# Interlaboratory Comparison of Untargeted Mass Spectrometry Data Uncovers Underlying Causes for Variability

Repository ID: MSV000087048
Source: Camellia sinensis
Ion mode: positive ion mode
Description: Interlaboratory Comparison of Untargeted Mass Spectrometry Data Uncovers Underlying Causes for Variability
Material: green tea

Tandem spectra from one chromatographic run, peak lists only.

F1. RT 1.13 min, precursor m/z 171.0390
71.930|110, 72.936|58, 81.034|79, 84.045|69, 89.072|44, 89.940|948, 96.962|646, 97.964|66, 107.013|170, 109.028|229, 112.957|999, 113.963|92, 125.023|155, 127.041|279, 128.951|470, 129.105|49, 129.955|96, 130.967|914, 131.929|48, 135.010|51, 153.019|450, 158.081|190

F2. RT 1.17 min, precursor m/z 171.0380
71.929|119, 72.938|113, 84.044|74, 85.028|82, 89.073|126, 89.940|969, 96.961|907, 97.963|80, 107.012|86, 109.027|192, 112.957|999, 113.967|54, 125.026|77, 127.038|161, 128.951|484, 129.102|111, 129.952|91, 130.086|81, 130.967|945, 131.930|65, 153.018|363, 158.081|267

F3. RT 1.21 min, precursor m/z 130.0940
57.032|33, 71.932|18, 72.937|251, 82.019|20, 84.046|173, 84.081|43, 85.028|999, 86.033|118, 87.008|26, 89.000|23, 89.940|40, 91.055|17, 96.960|162, 103.053|89, 104.049|22, 111.965|19, 111.979|19, 112.070|81, 112.080|128, 112.957|38, 113.966|206, 119.002|20

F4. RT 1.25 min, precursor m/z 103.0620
76.033|32, 77.039|999, 78.042|51, 79.054|148

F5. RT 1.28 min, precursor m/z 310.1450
97.030|66, 120.081|339, 121.086|41, 127.039|92, 132.082|270, 143.059|98, 144.079|71, 161.068|98, 165.054|50, 166.087|500, 178.087|215, 198.093|44, 202.086|34, 230.917|55, 244.096|119, 245.094|37, 246.112|185, 264.124|799, 265.125|77, 282.133|53, 292.119|999, 293.121|185

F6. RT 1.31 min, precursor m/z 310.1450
97.028|55, 112.040|41, 120.081|355, 127.037|75, 131.051|35, 132.080|180, 143.056|49, 161.070|58, 162.094|39, 166.087|359, 167.089|44, 178.086|213, 198.094|93, 216.100|45, 230.913|34, 244.099|198, 246.112|164, 264.122|696, 265.126|102, 282.131|34, 292.119|999, 293.121|184

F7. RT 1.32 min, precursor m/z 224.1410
58.066|38, 60.080|41, 79.055|73, 93.070|363, 97.970|72, 101.951|61, 116.071|60, 119.047|69, 121.065|253, 133.951|35, 136.079|73, 137.962|30, 150.951|29, 154.089|62, 164.075|27, 164.994|39, 165.055|999, 166.059|104, 167.062|40, 180.065|33, 182.081|298, 182.960|46

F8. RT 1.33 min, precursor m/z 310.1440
91.056|52, 97.027|76, 120.081|227, 127.041|84, 132.081|188, 143.059|90, 149.020|109, 153.021|53, 161.070|99, 166.087|349, 167.089|65, 178.089|127, 185.042|43, 198.090|48, 230.914|100, 244.095|158, 246.116|192, 264.124|709, 265.121|186, 269.026|54, 292.117|999, 293.119|160

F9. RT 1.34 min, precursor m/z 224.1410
58.069|35, 79.054|62, 93.071|385, 94.072|27, 97.970|91, 101.950|51, 116.071|63, 119.051|41, 121.065|311, 122.067|44, 136.077|34, 138.973|31, 141.936|27, 150.949|45, 165.055|999, 165.102|31, 166.058|92, 178.092|39, 179.035|26, 182.081|58, 182.964|29, 184.009|30

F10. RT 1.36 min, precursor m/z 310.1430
91.056|60, 97.027|72, 120.081|293, 127.041|82, 132.080|181, 143.060|102, 149.020|96, 161.068|96, 166.086|284, 178.086|279, 185.040|68, 204.038|56, 209.027|61, 230.920|175, 232.904|63, 244.094|176, 246.114|182, 264.124|999, 265.127|147, 282.134|76, 292.119|960, 293.122|282

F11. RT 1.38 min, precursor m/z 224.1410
58.066|28, 79.055|92, 93.070|358, 94.075|28, 97.970|179, 101.950|109, 113.964|26, 119.049|53, 121.065|315, 122.069|39, 123.064|31, 136.040|80, 138.972|46, 141.935|27, 141.959|71, 164.984|26, 165.056|999, 166.057|190, 180.073|42, 180.084|27, 183.965|45, 207.077|62

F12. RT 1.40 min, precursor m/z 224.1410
60.079|29, 79.054|99, 91.054|24, 93.071|301, 94.074|35, 97.968|139, 101.950|68, 119.053|31, 121.066|330, 136.039|54, 137.963|24, 138.969|22, 141.933|38, 141.959|78, 150.952|26, 165.055|999, 166.051|113, 166.063|46, 167.910|27, 180.074|36, 182.965|29, 207.075|35

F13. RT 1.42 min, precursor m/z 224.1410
58.066|31, 70.063|29, 72.045|62, 79.054|82, 91.056|30, 93.071|347, 94.074|40, 97.969|156, 98.976|28, 101.951|126, 119.053|49, 120.081|39, 121.064|289, 137.964|32, 141.960|85, 152.071|31, 165.056|999, 166.059|140, 179.032|62, 180.066|76, 182.080|57, 182.961|87

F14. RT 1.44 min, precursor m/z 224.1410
70.066|103, 79.054|102, 93.071|328, 97.969|148, 101.949|92, 121.065|345, 136.077|234, 137.966|46, 138.973|43, 139.003|81, 141.959|74, 152.071|249, 154.088|73, 162.054|57, 164.074|62, 165.055|999, 166.057|89, 180.066|978, 182.081|393, 182.964|47, 183.084|65, 208.060|181

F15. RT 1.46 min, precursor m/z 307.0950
122.098|98, 139.039|999, 145.058|87, 149.995|87, 151.038|95, 153.020|94, 163.038|114, 168.914|125, 184.911|143, 212.906|109, 229.042|95, 230.914|961, 232.899|137, 247.064|96, 248.065|93, 249.874|272, 250.981|122, 261.073|88, 264.122|122, 264.970|93, 265.979|98, 292.139|89

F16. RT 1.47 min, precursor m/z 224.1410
70.065|187, 79.054|57, 93.071|201, 97.969|111, 101.950|52, 121.066|218, 136.075|183, 139.003|94, 140.072|44, 141.959|73, 151.038|37, 152.071|229, 154.088|103, 162.054|43, 164.069|31, 165.055|790, 166.059|75, 180.066|999, 181.069|101, 182.081|403, 182.961|32, 208.060|203

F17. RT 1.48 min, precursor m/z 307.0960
139.040|999, 140.044|83, 152.944|65, 154.903|72, 163.045|102, 168.915|102, 169.046|81, 181.046|93, 184.914|64, 205.987|174, 219.021|85, 230.915|386, 232.907|103, 233.982|162, 249.872|108, 249.996|67, 250.876|83, 250.986|210, 251.995|720, 264.116|66, 264.968|53, 275.006|71

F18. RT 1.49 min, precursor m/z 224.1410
58.066|38, 79.054|65, 91.054|36, 93.070|374, 97.969|156, 101.951|71, 116.006|27, 119.050|41, 121.065|254, 136.077|81, 140.072|46, 141.959|67, 142.943|32, 152.071|101, 165.055|999, 166.059|116, 180.066|286, 181.067|66, 182.079|113, 182.965|31, 208.060|51, 219.021|43

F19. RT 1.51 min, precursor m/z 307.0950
139.039|999, 140.042|60, 151.039|64, 163.039|93, 164.998|84, 181.050|101, 181.073|69, 195.073|27, 205.988|176, 219.020|72, 223.059|44, 230.917|48, 233.984|152, 247.057|25, 249.997|52, 250.983|28, 250.994|38, 251.994|557, 267.990|23, 270.005|41, 275.014|35, 289.081|28

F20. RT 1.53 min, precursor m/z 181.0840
95.974|81, 96.057|57, 97.969|921, 98.963|86, 100.932|65, 108.056|176, 110.071|178, 113.963|97, 122.059|60, 135.043|110, 135.066|160, 137.082|409, 138.067|573, 141.959|315, 163.040|326, 163.061|999, 164.065|117

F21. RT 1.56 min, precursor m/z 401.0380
139.038|96, 192.960|33, 193.958|51, 211.979|33, 219.949|38, 221.961|119, 250.105|31, 285.011|44, 302.995|32, 304.001|42, 314.979|41, 316.973|48, 317.984|163, 330.992|226, 331.994|105, 335.006|135, 342.988|75, 358.989|47, 359.993|999, 360.997|428, 361.997|55, 362.999|33

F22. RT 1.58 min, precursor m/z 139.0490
56.965|130, 60.988|81, 65.040|65, 76.997|123, 79.022|89, 80.944|146, 80.973|130, 86.004|311, 93.030|161, 97.966|115, 98.962|940, 98.985|424, 99.952|57, 100.958|356, 102.014|999, 107.996|57, 108.960|102, 110.069|86, 111.045|353, 116.004|59, 121.030|295, 121.971|215

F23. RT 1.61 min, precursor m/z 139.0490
60.987|71, 65.038|43, 79.022|53, 80.944|60, 80.973|43, 84.938|44, 86.001|53, 86.008|110, 96.962|66, 97.968|89, 97.993|76, 98.960|910, 98.985|337, 100.958|298, 102.013|999, 109.075|113, 110.071|75, 111.044|118, 120.023|54, 121.077|298, 121.972|133, 125.026|50

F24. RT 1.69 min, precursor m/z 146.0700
70.961|34, 71.930|45, 89.940|211, 91.054|263, 94.065|144, 96.961|157, 103.954|52, 105.955|85, 112.956|234, 113.963|57, 114.984|62, 118.066|999, 119.048|127, 119.072|44, 120.081|135, 127.060|35, 130.968|63, 132.079|78, 133.087|226, 133.101|50, 134.088|43, 134.919|60

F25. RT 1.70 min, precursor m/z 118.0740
58.066|209, 59.066|88, 59.074|271, 60.982|126, 65.040|111, 76.996|276, 77.039|576, 89.043|91, 90.044|394, 91.014|69, 91.055|999, 93.069|164, 94.073|121, 102.015|86, 102.037|104, 103.052|75, 105.033|64, 114.972|113, 115.002|145, 116.055|164

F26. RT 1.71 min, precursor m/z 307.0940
107.051|218, 139.039|999, 140.043|83, 142.087|95, 147.044|46, 160.973|59, 163.040|142, 169.049|69, 174.985|226, 175.985|98, 176.002|46, 177.971|73, 178.981|266, 179.994|58, 181.049|105, 202.978|463, 203.982|183, 205.016|456, 206.974|113, 230.917|453, 244.009|74, 289.077|58

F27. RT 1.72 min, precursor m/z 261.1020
151.039|122, 160.968|97, 161.025|96, 172.971|111, 173.973|94, 176.982|470, 176.999|200, 178.978|467, 179.986|82, 191.987|181, 194.995|312, 200.963|127, 201.970|100, 202.980|489, 205.019|717, 205.079|98, 218.979|162, 219.980|129, 220.984|203, 221.995|79, 222.991|999, 223.995|118

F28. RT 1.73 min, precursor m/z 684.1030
221.997|190, 264.979|999, 265.986|218, 309.020|681, 310.025|116, 322.986|205, 323.992|369, 324.995|118, 326.025|281, 327.030|477, 368.033|248, 368.990|316, 371.020|467, 394.013|383, 412.024|757, 413.029|194, 430.035|408, 438.004|305, 456.014|653, 457.016|170, 474.024|383, 475.028|176

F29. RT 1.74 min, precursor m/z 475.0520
107.050|159, 153.018|62, 178.980|144, 200.962|28, 202.978|95, 205.016|42, 219.980|41, 220.990|109, 222.995|29, 239.000|33, 246.966|101, 246.979|32, 247.973|33, 264.980|666, 265.982|121, 281.024|272, 282.030|72, 309.021|999, 309.061|55, 310.025|157, 327.031|139, 371.020|42

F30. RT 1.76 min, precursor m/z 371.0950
107.050|147, 129.053|121, 139.040|164, 153.019|103, 160.991|301, 163.037|85, 178.980|107, 179.034|128, 198.113|222, 205.016|999, 205.052|92, 206.024|111, 215.080|107, 222.078|126, 223.051|175, 223.148|143, 247.977|82, 281.026|262, 282.029|94, 309.017|180, 343.126|90, 371.094|83
